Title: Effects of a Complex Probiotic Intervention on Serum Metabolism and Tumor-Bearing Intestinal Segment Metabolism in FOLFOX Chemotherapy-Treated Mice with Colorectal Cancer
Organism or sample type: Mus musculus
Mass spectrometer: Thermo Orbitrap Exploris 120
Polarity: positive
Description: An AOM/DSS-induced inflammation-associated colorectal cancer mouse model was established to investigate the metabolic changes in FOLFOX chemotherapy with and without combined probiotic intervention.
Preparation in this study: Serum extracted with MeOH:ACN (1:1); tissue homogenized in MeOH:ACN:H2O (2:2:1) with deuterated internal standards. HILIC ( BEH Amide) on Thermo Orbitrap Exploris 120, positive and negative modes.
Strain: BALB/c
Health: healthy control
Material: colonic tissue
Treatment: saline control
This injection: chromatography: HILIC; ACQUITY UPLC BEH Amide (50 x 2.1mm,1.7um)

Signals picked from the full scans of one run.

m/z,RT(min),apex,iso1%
1013.728,1.94,5.2e6,63
506.360,1.95,1.5e8,30
494.360,1.95,5.9e7,28
987.714,1.95,7.0e6,48
973.697,1.95,4.2e6,62
975.714,1.95,3.9e6,53
512.371,1.95,3.8e6,-
482.359,1.96,2.0e9,27
504.342,1.96,4.4e7,28
963.713,1.96,4.4e7,53
520.316,1.96,3.1e7,27
454.293,1.96,2.2e7,25
416.336,1.96,8.3e6,24
734.410,1.96,4.9e6,43
478.328,1.96,4.6e6,-
466.328,1.98,2.7e8,27
947.682,1.98,1.7e7,52
961.699,1.98,1.1e7,49
931.650,1.98,8.5e6,59
480.344,1.99,3.3e8,27
468.344,1.99,2.0e8,25
584.370,1.99,1.1e7,32
502.327,1.99,7.5e6,31
488.311,1.99,7.0e6,29
518.300,1.99,6.2e6,26
490.327,1.99,5.2e6,28
506.302,1.99,3.7e6,30
452.313,2.00,7.5e6,26
905.634,2.00,5.7e6,50
454.328,2.01,3.4e8,25
440.313,2.01,2.1e8,24
462.296,2.01,8.7e6,27
879.619,2.01,7.0e6,47
478.269,2.01,5.3e6,25
476.311,2.02,1.3e7,23
492.285,2.02,8.5e6,26
388.306,2.02,6.1e6,25
426.298,2.03,8.3e6,21
307.044,2.04,2.2e7,11
74.096,2.04,7.8e6,-
292.075,2.04,7.1e6,12
291.070,2.05,1.4e7,-
412.282,2.05,7.4e6,21
155.129,2.05,3.6e6,9
512.371,2.05,3.5e6,26
102.128,2.05,3.5e6,-
111.055,2.06,3.7e6,6
152.057,2.09,4.9e6,6
74.096,2.10,1.1e7,-
102.128,2.10,5.0e6,6
271.075,2.13,1.4e7,12
203.139,2.16,3.6e6,10
112.050,2.18,1.1e7,4
136.062,2.18,4.1e6,-
244.093,2.19,1.7e7,10
260.185,2.19,1.5e7,14
487.178,2.19,1.2e7,21
266.075,2.19,5.6e6,9
223.108,2.19,4.0e6,13
282.049,2.19,3.8e6,10
158.129,2.21,8.5e6,7
74.096,2.21,8.1e6,-
332.243,2.21,3.7e6,17
88.112,2.22,4.9e6,6
498.356,2.22,4.3e6,25
136.062,2.26,5.9e6,-
74.096,2.28,1.3e7,5
130.097,2.29,3.6e6,-
160.076,2.31,4.0e6,10
127.098,2.31,4.0e6,-
244.079,2.31,3.8e6,10
104.107,2.32,9.5e6,5
570.283,2.33,4.2e6,31
246.169,2.36,1.4e8,13
190.097,2.38,7.5e6,10
173.071,2.38,5.0e6,11
304.212,2.40,6.9e6,17
136.062,2.40,6.0e6,6
89.035,2.40,5.2e6,-
526.314,2.41,7.7e6,26
112.050,2.41,4.1e6,-
127.098,2.42,1.5e7,-
74.096,2.44,4.4e6,-
227.086,2.45,1.1e7,5
243.060,2.45,6.6e6,5
120.081,2.46,2.2e7,8
203.139,2.46,7.3e6,9
89.034,2.46,7.0e6,2
112.050,2.46,4.9e6,-
166.086,2.47,1.7e8,10
127.098,2.47,2.2e7,5
322.055,2.47,2.1e7,10
306.081,2.47,1.3e7,10
410.410,2.47,5.0e6,28
132.101,2.47,4.5e6,-
284.099,2.49,2.6e7,11
152.056,2.49,2.1e7,6
86.096,2.49,9.2e6,-
585.340,2.49,7.8e6,30
219.134,2.50,4.0e6,11
132.102,2.51,2.5e8,7
135.120,2.51,8.7e7,0
86.096,2.51,4.6e7,5
89.115,2.51,1.6e7,5
189.123,2.51,6.5e6,9
559.324,2.51,4.4e6,31
232.154,2.52,2.6e8,12
188.070,2.52,2.4e7,12
205.097,2.52,1.6e7,12
136.124,2.52,5.5e6,7
220.118,2.53,1.2e7,9
104.107,2.55,2.4e7,-
244.177,2.55,7.3e6,10
176.139,2.55,6.5e6,-
118.086,2.56,4.6e8,5
235.165,2.56,7.5e7,10
257.147,2.56,2.4e7,-
156.042,2.56,1.3e7,5
127.143,2.56,1.2e7,5
140.068,2.56,9.6e6,-
273.121,2.56,5.7e6,-
221.186,2.59,1.5e8,11
230.242,2.59,5.1e6,12
104.107,2.60,1.1e9,0
105.110,2.60,5.6e7,3
207.207,2.60,2.8e7,12
132.102,2.63,3.2e7,-
86.096,2.63,7.2e6,6
183.062,2.63,5.4e6,7
270.202,2.64,4.7e6,12
150.058,2.71,4.6e7,6
133.032,2.71,4.9e6,-
218.138,2.73,6.5e8,11
282.119,2.73,7.6e6,12
165.051,2.74,1.3e7,12
118.086,2.74,9.6e6,-
181.028,2.74,6.0e6,8
140.002,2.75,6.2e6,-
162.076,2.78,4.3e6,7
171.076,2.79,5.4e6,6
126.022,2.80,2.0e8,0
251.036,2.80,3.1e7,4
501.065,2.80,2.9e7,12
626.080,2.80,2.0e7,16
376.051,2.80,1.0e7,9
751.095,2.80,7.3e6,20
876.109,2.80,3.9e6,29
127.025,2.81,4.6e6,-
138.055,2.83,9.9e6,8
130.097,2.85,1.5e7,6
72.081,2.85,1.4e7,6
118.086,2.87,7.6e7,6
137.071,2.89,8.4e6,7
182.081,2.91,1.5e7,10
229.154,2.91,1.3e7,12
120.102,2.92,2.3e8,0
102.091,2.92,3.0e7,5
121.105,2.92,1.2e7,7
241.155,2.94,1.5e7,13
204.122,2.96,1.5e9,10
116.070,2.96,2.0e8,5
70.065,2.96,8.6e6,6
205.121,2.96,6.6e6,-
262.165,2.97,1.5e7,13
242.079,3.00,9.5e6,9
191.982,3.00,7.3e6,-
203.175,3.00,6.4e6,12
340.056,3.00,4.0e6,-
136.940,3.02,2.0e8,2
332.894,3.02,1.8e8,7
234.917,3.02,1.7e8,4
430.871,3.02,5.3e7,9
528.848,3.02,4.5e7,12
626.825,3.02,2.6e7,15
724.802,3.02,1.1e7,16
666.760,3.02,1.0e7,16
764.737,3.02,7.5e6,26
628.801,3.02,6.0e6,15
568.783,3.02,5.8e6,11
336.890,3.02,5.6e6,7
822.779,3.02,4.2e6,-
862.714,3.02,4.1e6,-
864.707,3.02,4.0e6,-
372.829,3.03,1.8e7,7
290.883,3.03,1.8e7,5
470.806,3.03,1.4e7,8
486.837,3.03,5.7e6,7
530.826,3.03,3.8e6,18
176.875,3.04,1.3e8,1
330.819,3.04,5.0e6,3
94.929,3.06,4.0e7,-
338.076,3.06,6.9e6,-
84.911,3.06,5.3e6,-
96.928,3.07,6.2e6,-
314.787,3.08,7.8e6,-
120.102,3.10,6.4e7,0
130.097,3.10,4.4e6,5
204.123,3.10,4.2e6,10
121.105,3.10,3.5e6,8
248.149,3.11,1.2e8,12
85.132,3.11,6.8e6,-
204.134,3.11,4.0e6,8
76.076,3.13,4.6e7,3
151.144,3.13,1.1e7,6
160.200,3.14,4.4e7,6
168.251,3.14,2.0e7,-
123.088,3.14,6.3e6,3
159.194,3.14,5.8e6,-
85.132,3.16,1.7e8,3
169.257,3.16,7.7e7,6
84.126,3.16,2.2e7,6
205.100,3.16,8.3e6,-
190.107,3.16,4.7e6,9
166.086,3.18,7.5e6,9
160.097,3.19,8.2e6,7
148.042,3.19,6.2e6,5
120.102,3.20,4.4e7,-
245.106,3.20,7.8e6,10
90.055,3.20,4.3e6,-
176.128,3.21,6.7e7,8
143.081,3.21,5.6e6,7
148.097,3.21,4.5e6,7
126.102,3.23,5.3e6,6
146.165,3.23,3.9e6,7
188.175,3.23,3.8e6,9
187.107,3.24,2.1e7,9
158.165,3.24,7.5e6,8
162.112,3.25,1.5e7,8
174.087,3.26,6.5e6,-
110.027,3.27,3.2e7,-
417.245,3.27,2.3e7,19
132.065,3.27,6.2e6,-
192.123,3.27,5.6e6,8
104.992,3.28,4.6e7,-
128.953,3.28,2.0e7,-
265.112,3.28,9.5e6,12
132.077,3.28,7.6e6,-
274.910,3.29,8.2e6,-
321.986,3.29,6.8e6,-
168.946,3.29,4.8e6,-
256.014,3.29,3.8e6,-
298.025,3.30,1.9e7,8
380.028,3.30,6.3e6,-
216.022,3.30,6.2e6,-
462.031,3.30,6.1e6,-
544.034,3.30,3.9e6,-
403.989,3.30,3.7e6,-
268.998,3.32,3.9e8,7
104.992,3.32,2.2e8,2
186.995,3.32,2.0e8,4
351.001,3.32,1.3e8,9
433.004,3.32,1.3e8,12
515.007,3.32,7.5e7,13
292.959,3.32,6.1e7,6
374.962,3.32,4.7e7,8
538.968,3.32,4.3e7,11
597.010,3.32,4.0e7,15
226.988,3.32,3.9e7,4
456.965,3.32,3.7e7,10
620.972,3.32,2.9e7,14
679.013,3.32,2.2e7,18
702.975,3.32,1.9e7,18
784.978,3.32,1.2e7,18
761.017,3.32,1.1e7,22
480.927,3.32,1.0e7,7
644.933,3.32,1.0e7,12
562.930,3.32,9.1e6,10
726.936,3.32,8.6e6,16
496.958,3.32,8.3e6,-
414.955,3.32,7.3e6,8
808.939,3.32,7.0e6,18
526.988,3.32,6.7e6,-
866.981,3.32,6.7e6,-
567.990,3.32,6.3e6,-
843.019,3.32,6.0e6,-
516.987,3.32,5.8e6,18
578.961,3.32,5.4e6,-
579.969,3.32,5.4e6,-
622.951,3.32,5.4e6,16
540.948,3.32,5.1e6,12
509.948,3.32,5.1e6,-
497.966,3.32,5.0e6,-
550.949,3.32,4.7e6,-
714.955,3.32,3.9e6,-
591.951,3.32,3.8e6,-
948.984,3.32,3.8e6,27
755.958,3.32,3.7e6,-
704.952,3.32,3.7e6,-
673.955,3.32,3.6e6,-
422.050,3.33,1.5e7,-
504.053,3.33,1.0e7,-
586.056,3.33,6.3e6,-
610.017,3.33,4.2e6,-
176.040,3.34,1.7e8,4
154.058,3.34,1.5e8,4
136.048,3.34,3.4e7,4
258.043,3.34,3.2e7,7
340.046,3.34,3.0e7,10
307.110,3.34,1.6e7,-
329.092,3.34,9.3e6,-
364.008,3.34,7.8e6,-
446.011,3.34,6.4e6,-
170.032,3.34,4.9e6,-
298.036,3.34,4.3e6,-
411.095,3.34,4.3e6,-
528.014,3.34,4.2e6,-
216.033,3.34,4.2e6,-
158.030,3.34,4.2e6,-
285.128,3.34,4.1e6,-
132.077,3.35,8.7e7,4
128.953,3.35,5.1e7,1
332.952,3.35,1.3e7,7
398.924,3.35,1.2e7,-
263.146,3.35,7.3e6,-
250.949,3.36,1.4e7,4
102.091,3.36,5.5e6,-
192.123,3.37,5.8e7,8
316.921,3.37,1.3e7,6
168.946,3.37,5.6e6,-
184.094,3.38,3.4e7,7
356.913,3.38,5.3e6,4
162.112,3.39,1.4e9,8
274.910,3.39,1.8e7,2
234.918,3.39,1.6e7,3
340.882,3.39,8.6e6,4
422.885,3.39,5.1e6,-
380.875,3.39,3.6e6,-
163.109,3.39,3.5e6,-
146.092,3.45,4.2e6,-
132.077,3.47,5.3e7,4
120.102,3.48,2.9e7,5
117.066,3.48,2.2e7,4
122.076,3.48,8.2e6,-
121.079,3.48,4.5e6,-
90.055,3.49,6.2e6,3
158.165,3.50,7.0e6,-
160.108,3.53,8.6e6,6
241.094,3.54,3.4e7,7
263.076,3.54,2.1e7,7
148.042,3.54,2.1e7,5
229.154,3.54,1.2e7,11
87.044,3.54,8.5e6,10
256.094,3.54,4.8e6,10
178.107,3.54,4.6e6,7
217.129,3.54,4.1e6,9
147.076,3.55,1.1e8,6
130.050,3.55,2.7e7,5
191.040,3.55,9.4e6,5
84.044,3.55,4.0e6,5
104.070,3.56,8.3e7,5
86.060,3.56,1.4e7,4
110.108,3.57,3.6e7,4
267.134,3.57,1.1e7,14
93.082,3.57,5.4e6,4
92.098,3.57,4.5e6,4
189.123,3.58,1.3e7,8
241.154,3.58,1.3e7,11
112.087,3.59,5.9e6,5
146.117,3.62,2.2e8,8
176.128,3.64,6.1e6,-
118.086,3.65,4.4e6,-
280.092,3.66,3.5e8,9
296.066,3.66,4.4e7,8
104.107,3.66,1.8e7,7
221.018,3.66,8.7e6,-
160.133,3.67,8.8e8,8
537.194,3.67,2.9e8,18
537.696,3.67,1.3e7,-
101.060,3.67,5.6e6,-
526.198,3.67,3.9e6,-
794.297,3.68,1.1e8,28
665.746,3.68,3.2e7,50
1051.400,3.68,1.4e7,34
417.236,3.68,1.2e7,-
88.256,3.68,4.4e6,-
258.109,3.69,4.1e9,9
515.212,3.69,6.6e8,19
772.315,3.69,5.2e7,26
104.107,3.69,2.2e7,6
184.073,3.69,1.7e7,5
125.001,3.69,6.4e6,-
810.271,3.69,5.5e6,-
553.168,3.71,2.1e7,18
501.197,3.71,1.8e7,14
483.187,3.71,1.8e7,20
762.271,3.71,8.2e6,24
362.083,3.72,1.9e7,18
284.106,3.72,1.5e7,11
523.179,3.72,1.4e7,-
505.169,3.72,1.2e7,-
248.066,3.72,1.2e7,-
523.199,3.72,1.1e7,23
361.088,3.72,5.2e6,-
262.103,3.72,4.8e6,-
248.113,3.72,4.7e6,-
283.111,3.72,4.6e6,-
522.203,3.72,3.7e6,-
226.084,3.73,3.0e8,8
495.148,3.73,1.1e7,16
710.203,3.73,3.6e6,-
